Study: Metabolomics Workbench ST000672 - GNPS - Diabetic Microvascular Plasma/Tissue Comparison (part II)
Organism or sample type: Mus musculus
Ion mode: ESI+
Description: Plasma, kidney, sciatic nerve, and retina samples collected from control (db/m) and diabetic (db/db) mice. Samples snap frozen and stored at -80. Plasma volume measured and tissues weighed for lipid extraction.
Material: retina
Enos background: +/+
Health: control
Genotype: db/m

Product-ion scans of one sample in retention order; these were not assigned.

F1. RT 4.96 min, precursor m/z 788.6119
mz <- c(184.073, 337.270, 599.502, 603.535, 647.515, 771.515, 771.564, 786.084, 788.615)
intensity <- c(162, 8, 334, 24, 11, 24, 11, 10, 999)

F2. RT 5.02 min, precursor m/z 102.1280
mz <- c(58.067, 60.048, 60.084, 74.098, 102.129)
intensity <- c(30, 506, 350, 10, 999)

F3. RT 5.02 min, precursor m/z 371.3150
mz <- c(55.056, 59.063, 88.112, 100.107, 101.059, 129.057, 133.092, 147.070, 241.184, 266.150, 269.167, 277.175, 284.192)
intensity <- c(30, 999, 151, 80, 101, 456, 185, 97, 125, 196, 263, 134, 203)

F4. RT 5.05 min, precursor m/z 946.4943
mz <- c(223.968, 503.184, 531.217, 623.503, 761.488, 859.458, 901.345, 929.559, 946.489)
intensity <- c(14, 41, 589, 31, 17, 221, 130, 20, 999)

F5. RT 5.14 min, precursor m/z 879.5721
mz <- c(184.073, 185.074, 313.275, 314.275, 316.275, 488.378, 489.395, 599.506, 599.535, 600.505, 601.510, 602.511, 792.451, 819.492, 821.541, 844.550, 861.508, 861.530, 862.539, 879.569)
intensity <- c(73, 13, 7, 15, 8, 7, 5, 24, 7, 125, 107, 261, 36, 13, 9, 11, 5, 14, 109, 999)

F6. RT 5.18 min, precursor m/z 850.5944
mz <- c(184.073, 832.581, 850.585)
intensity <- c(143, 675, 999)

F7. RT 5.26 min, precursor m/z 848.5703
mz <- c(184.072, 369.211, 457.209, 477.169, 624.512, 649.526, 665.511, 761.442, 761.562, 789.508, 790.632, 805.382, 830.599, 845.853, 848.579)
intensity <- c(70, 8, 26, 5, 10, 33, 11, 106, 7, 30, 10, 7, 7, 16, 999)

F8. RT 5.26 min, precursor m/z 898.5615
mz <- c(670.521, 693.480, 715.466, 811.513, 839.464)
intensity <- c(32, 33, 999, 42, 801)

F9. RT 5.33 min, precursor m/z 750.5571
mz <- c(88.112, 163.076, 184.072, 185.077, 343.170, 413.273, 496.320, 545.436, 545.465, 567.445, 664.453, 691.418, 691.443, 700.479, 750.550)
intensity <- c(8, 12, 170, 14, 33, 18, 63, 21, 9, 140, 10, 53, 52, 5, 999)

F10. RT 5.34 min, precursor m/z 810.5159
mz <- c(339.289, 385.275, 625.521, 669.488, 810.510)
intensity <- c(23, 65, 277, 999, 948)

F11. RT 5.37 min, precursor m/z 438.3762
mz <- c(81.069, 88.107, 88.114, 100.116, 133.082, 149.023, 150.024, 239.144, 239.157, 239.174, 270.308, 280.161, 378.298, 378.316, 392.275, 393.289, 397.286, 421.248, 421.355, 438.370)
intensity <- c(26, 27, 147, 58, 134, 97, 116, 417, 101, 22, 155, 73, 85, 56, 115, 423, 130, 30, 438, 999)

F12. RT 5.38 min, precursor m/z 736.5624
mz <- c(184.073, 311.258, 595.471, 678.506)
intensity <- c(113, 86, 999, 449)

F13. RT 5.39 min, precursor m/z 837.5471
mz <- c(184.073, 651.529, 652.536, 695.497, 695.525, 696.503, 778.532, 779.543)
intensity <- c(42, 98, 997, 45, 20, 999, 32, 272)

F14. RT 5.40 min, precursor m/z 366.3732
mz <- c(69.073, 71.088, 83.087, 88.113, 93.073, 95.085, 97.101, 109.099, 114.091, 121.101, 135.118, 149.134, 181.065, 191.180, 201.048, 223.106, 240.227, 278.212, 279.094, 282.183, 284.304, 310.313, 324.205, 324.320, 331.330, 331.350, 349.350, 366.373)
intensity <- c(12, 11, 27, 185, 16, 17, 14, 15, 10, 36, 19, 18, 25, 10, 51, 35, 21, 21, 367, 28, 12, 10, 12, 26, 70, 23, 177, 999)

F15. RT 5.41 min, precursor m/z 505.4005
mz <- c(59.063, 88.112, 115.092, 123.112, 149.024, 209.079, 366.342, 366.368, 431.378, 432.369, 432.386, 445.367, 488.487)
intensity <- c(999, 54, 130, 143, 52, 62, 109, 164, 30, 89, 431, 90, 253)

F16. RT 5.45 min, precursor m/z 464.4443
mz <- c(74.098, 163.112, 165.090, 264.269, 429.373, 447.350, 464.441)
intensity <- c(35, 20, 104, 46, 999, 100, 80)

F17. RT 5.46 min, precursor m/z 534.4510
mz <- c(88.114, 123.115, 144.117, 395.373, 397.044, 439.126, 461.422, 517.229, 517.250, 517.332, 517.476, 534.458)
intensity <- c(933, 21, 22, 31, 47, 83, 69, 28, 25, 33, 25, 999)

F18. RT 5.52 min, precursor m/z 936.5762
mz <- c(184.074, 751.566, 878.569, 936.585)
intensity <- c(77, 509, 999, 512)

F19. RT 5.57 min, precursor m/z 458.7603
mz <- c(86.098, 231.069, 367.194, 458.762)
intensity <- c(21, 25, 999, 144)

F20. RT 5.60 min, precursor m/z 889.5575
mz <- c(184.074, 550.327, 629.551, 704.561, 717.483, 841.481, 878.568, 879.574, 880.573, 881.577, 882.576, 889.561)
intensity <- c(112, 42, 27, 39, 120, 129, 999, 125, 168, 152, 89, 190)

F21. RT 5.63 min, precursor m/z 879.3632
mz <- c(86.098, 125.000, 184.073, 185.075, 550.328, 568.339, 569.341, 876.764)
intensity <- c(31, 82, 999, 246, 23, 27, 27, 156)

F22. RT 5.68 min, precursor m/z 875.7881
mz <- c(184.073, 185.075, 367.196, 368.197, 385.271, 503.181, 503.206, 504.191, 651.533, 652.537, 690.511, 690.550, 690.657, 695.499, 730.537, 734.456, 787.432, 788.464, 788.543, 817.531, 832.426, 836.524, 854.565, 854.597, 855.555, 855.587, 856.595, 858.582)
intensity <- c(215, 37, 202, 158, 24, 168, 39, 256, 272, 26, 36, 26, 99, 378, 27, 85, 41, 999, 48, 51, 94, 43, 142, 60, 205, 103, 42, 76)

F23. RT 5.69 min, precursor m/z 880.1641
mz <- c(125.000, 184.074, 185.076, 186.078, 876.764, 877.765)
intensity <- c(44, 999, 202, 32, 28, 31)

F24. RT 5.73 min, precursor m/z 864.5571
mz <- c(170.056, 184.073, 522.516, 651.533, 652.539, 679.558, 695.502, 723.520, 806.565, 846.615, 847.567, 864.555)
intensity <- c(18, 15, 12, 151, 56, 58, 522, 18, 73, 34, 155, 999)

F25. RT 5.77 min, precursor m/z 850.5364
mz <- c(184.073, 651.534, 695.504, 763.459, 792.553, 832.590)
intensity <- c(90, 999, 758, 105, 66, 38)

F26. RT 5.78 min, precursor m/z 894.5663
mz <- c(184.074, 651.537, 695.503, 711.496, 747.502, 807.561, 834.490, 834.526, 834.596, 835.479, 836.524, 877.591, 894.575)
intensity <- c(21, 29, 319, 16, 10, 12, 15, 13, 19, 11, 361, 10, 999)

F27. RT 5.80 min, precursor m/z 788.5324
mz <- c(184.073, 603.534, 647.503, 730.541, 788.529)
intensity <- c(32, 825, 999, 67, 916)

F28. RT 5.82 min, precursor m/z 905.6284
mz <- c(341.306, 342.308, 627.532, 628.537, 888.566)
intensity <- c(36, 27, 182, 999, 209)

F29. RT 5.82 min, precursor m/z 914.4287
mz <- c(184.074, 489.392, 633.213, 673.256, 729.576, 751.291, 855.570, 856.576, 869.372, 914.429)
intensity <- c(26, 23, 23, 27, 152, 53, 30, 287, 999, 902)

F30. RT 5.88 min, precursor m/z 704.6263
mz <- c(86.098, 125.000, 184.073, 185.076, 686.569, 702.329)
intensity <- c(31, 79, 999, 428, 135, 73)

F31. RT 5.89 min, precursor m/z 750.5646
mz <- c(184.073, 609.487, 750.560)
intensity <- c(146, 669, 999)

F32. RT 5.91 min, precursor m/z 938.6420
mz <- c(184.073, 753.580, 839.541, 878.499, 880.580)
intensity <- c(35, 999, 36, 42, 418)

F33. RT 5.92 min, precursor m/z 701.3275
mz <- c(184.074, 264.274, 521.517, 641.243, 683.556, 684.445)
intensity <- c(999, 38, 201, 39, 547, 20)

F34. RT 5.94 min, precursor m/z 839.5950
mz <- c(653.549, 654.554, 697.521, 698.522, 781.558)
intensity <- c(29, 236, 120, 999, 53)

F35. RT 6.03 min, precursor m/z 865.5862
mz <- c(184.073, 723.535, 724.538, 806.570, 807.574)
intensity <- c(53, 78, 999, 44, 525)

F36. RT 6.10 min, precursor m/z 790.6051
mz <- c(184.073, 369.353, 605.547, 649.519, 732.553)
intensity <- c(109, 47, 59, 999, 417)

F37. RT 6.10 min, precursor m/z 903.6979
mz <- c(184.076, 385.275, 387.277, 531.218, 532.206, 532.224, 579.522, 580.561, 626.522, 651.537, 674.521, 675.508, 675.534, 706.518, 720.508, 729.515, 807.587, 815.534, 816.545, 816.577, 828.543, 843.445, 844.476, 845.593, 860.467, 886.378, 886.588, 903.694)
intensity <- c(435, 220, 126, 264, 74, 566, 116, 77, 267, 82, 263, 83, 777, 170, 838, 86, 410, 76, 999, 236, 384, 186, 915, 543, 94, 556, 191, 241)

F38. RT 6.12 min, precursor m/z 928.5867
mz <- c(745.517, 869.508, 908.597, 928.581)
intensity <- c(139, 133, 5, 999)

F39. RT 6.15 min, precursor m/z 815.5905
mz <- c(184.073, 629.549, 630.553, 673.519, 674.523, 806.569, 807.573, 808.576)
intensity <- c(211, 25, 210, 40, 563, 999, 942, 33)

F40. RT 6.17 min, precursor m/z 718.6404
mz <- c(125.000, 184.073, 185.076, 700.581, 716.303)
intensity <- c(35, 999, 227, 61, 29)

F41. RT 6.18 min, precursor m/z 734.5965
mz <- c(125.000, 184.073, 185.076, 186.078, 732.215)
intensity <- c(40, 999, 378, 170, 55)

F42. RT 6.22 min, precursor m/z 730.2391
mz <- c(184.073, 185.078, 712.572)
intensity <- c(999, 82, 33)

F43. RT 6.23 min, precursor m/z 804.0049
mz <- c(124.998, 184.074, 184.088, 185.078, 367.202, 618.564, 621.469, 662.523, 745.453, 758.558, 782.553, 782.576, 783.537, 783.552, 783.583, 784.542, 784.560, 784.585)
intensity <- c(37, 634, 101, 203, 32, 165, 124, 449, 45, 229, 504, 713, 186, 272, 999, 140, 140, 395)

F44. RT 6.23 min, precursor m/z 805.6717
mz <- c(184.073, 185.073, 367.196, 368.203, 460.291, 479.325, 503.183, 550.320, 621.488, 622.484, 623.500, 624.505, 651.539, 718.566, 718.594, 732.537, 745.482, 746.486, 759.410, 760.388, 760.419, 762.435, 782.563, 788.523, 803.988, 804.037, 805.677)
intensity <- c(999, 109, 85, 77, 86, 100, 64, 54, 235, 532, 164, 193, 109, 123, 509, 70, 78, 278, 173, 79, 174, 95, 72, 64, 97, 49, 65)

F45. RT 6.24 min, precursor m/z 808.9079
mz <- c(125.000, 184.073, 185.076, 186.078, 805.995)
intensity <- c(46, 999, 283, 105, 44)

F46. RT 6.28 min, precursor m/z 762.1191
mz <- c(86.098, 125.001, 184.073, 185.076, 186.078, 577.524, 599.514, 621.483, 623.507, 740.579, 760.180)
intensity <- c(23, 36, 999, 244, 160, 56, 27, 51, 50, 30, 33)

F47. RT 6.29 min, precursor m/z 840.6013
mz <- c(655.565, 699.533, 782.569)
intensity <- c(483, 999, 165)

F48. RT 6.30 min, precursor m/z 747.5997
mz <- c(125.000, 184.073, 185.076, 277.260, 278.254, 362.245, 363.250, 364.257, 365.272, 383.247, 384.261, 385.257, 385.276, 386.235, 386.281, 604.565, 606.506, 624.494, 729.506, 729.580, 745.199, 747.594)
intensity <- c(7, 251, 9, 5, 8, 31, 31, 7, 6, 7, 6, 9, 16, 6, 29, 11, 17, 5, 6, 12, 16, 999)

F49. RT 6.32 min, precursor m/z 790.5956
mz <- c(265.252, 339.289, 354.279, 385.273, 605.549, 647.449, 649.516, 650.586, 650.988, 651.189, 651.571, 788.015)
intensity <- c(25, 45, 32, 27, 181, 29, 999, 25, 28, 45, 29, 25)

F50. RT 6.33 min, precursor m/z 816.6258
mz <- c(184.073, 631.564, 675.533, 758.569, 782.568, 783.574)
intensity <- c(182, 180, 643, 999, 82, 74)

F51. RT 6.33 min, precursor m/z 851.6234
mz <- c(184.074, 623.502, 624.495, 627.517, 651.525, 652.536, 665.551, 666.555, 720.569, 734.562, 750.529, 764.522, 790.549, 792.528, 793.559, 806.557, 807.582, 833.601, 834.553)
intensity <- c(164, 919, 27, 28, 45, 149, 33, 392, 46, 22, 40, 999, 30, 30, 85, 23, 23, 53, 42)
